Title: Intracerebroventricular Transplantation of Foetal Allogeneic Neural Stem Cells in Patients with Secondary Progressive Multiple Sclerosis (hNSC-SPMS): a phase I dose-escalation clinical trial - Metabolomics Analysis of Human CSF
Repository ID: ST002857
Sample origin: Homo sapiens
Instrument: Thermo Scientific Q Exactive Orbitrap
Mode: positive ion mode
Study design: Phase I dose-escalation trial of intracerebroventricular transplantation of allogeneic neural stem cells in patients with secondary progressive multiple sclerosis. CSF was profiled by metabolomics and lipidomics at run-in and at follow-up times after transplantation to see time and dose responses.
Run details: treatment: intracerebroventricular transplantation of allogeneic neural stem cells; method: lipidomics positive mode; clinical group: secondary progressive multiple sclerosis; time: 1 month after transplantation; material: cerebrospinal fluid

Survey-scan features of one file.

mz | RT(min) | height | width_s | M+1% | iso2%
199.0013 | 3.14 | 1.6e5 | 79 | - | -
177.0436 | 3.14 | 1.4e5 | 56 | - | -
247.1141 | 3.14 | 7.9e4 | 42 | - | -
303.1141 | 3.14 | 5.2e4 | 34 | - | -
305.0752 | 3.14 | 3.3e4 | 34 | - | -
282.0137 | 3.14 | 2.7e4 | 26 | - | -
377.0798 | 3.14 | 2.7e4 | 26 | - | -
240.9866 | 3.14 | 2.6e4 | 27 | - | -
280.1514 | 3.14 | 2.5e4 | 35 | - | -
610.1842 | 3.14 | 2.3e4 | 22 | - | -
360.0441 | 3.14 | 2.1e4 | 27 | - | -
319.0179 | 3.14 | 2.1e4 | 8 | - | -
161.0145 | 3.14 | 2.0e4 | 33 | - | -
144.1021 | 3.14 | 1.9e4 | 23 | - | -
238.0612 | 3.14 | 1.8e4 | 10 | - | -
347.1216 | 3.16 | 1.0e5 | 38 | - | -
177.0800 | 3.16 | 5.8e4 | 46 | - | -
473.2650 | 3.16 | 5.3e4 | 65 | - | -
205.0858 | 3.16 | 4.6e4 | 68 | - | -
216.0909 | 3.16 | 4.4e4 | 55 | - | -
322.9901 | 3.16 | 4.2e4 | 38 | - | -
223.1212 | 3.16 | 4.1e4 | 59 | - | -
221.1599 | 3.16 | 3.8e4 | 42 | - | -
347.0960 | 3.16 | 2.5e4 | 21 | - | -
260.0568 | 3.16 | 2.3e4 | 35 | - | -
183.1130 | 3.16 | 2.1e4 | 26 | - | -
522.1375 | 3.16 | 1.9e4 | 9 | - | -
205.0039 | 3.16 | 1.8e4 | 10 | - | -
156.0333 | 3.16 | 1.6e4 | 10 | - | -
721.5069 | 3.18 | 3.1e5 | 7 | 47 | 15
750.5585 | 3.18 | 1.2e5 | 7 | 49 | -
680.4808 | 3.18 | 6.9e4 | 8 | 43 | -
261.1550 | 3.18 | 6.9e4 | 47 | - | -
200.9967 | 3.18 | 6.3e4 | 85 | - | -
764.5743 | 3.18 | 6.2e4 | 7 | - | -
140.9857 | 3.18 | 6.1e4 | 86 | - | -
158.9725 | 3.18 | 3.5e4 | 64 | - | -
258.1380 | 3.18 | 2.6e4 | 42 | - | -
221.1347 | 3.18 | 2.5e4 | 42 | - | -
247.1402 | 3.18 | 2.2e4 | 21 | - | -
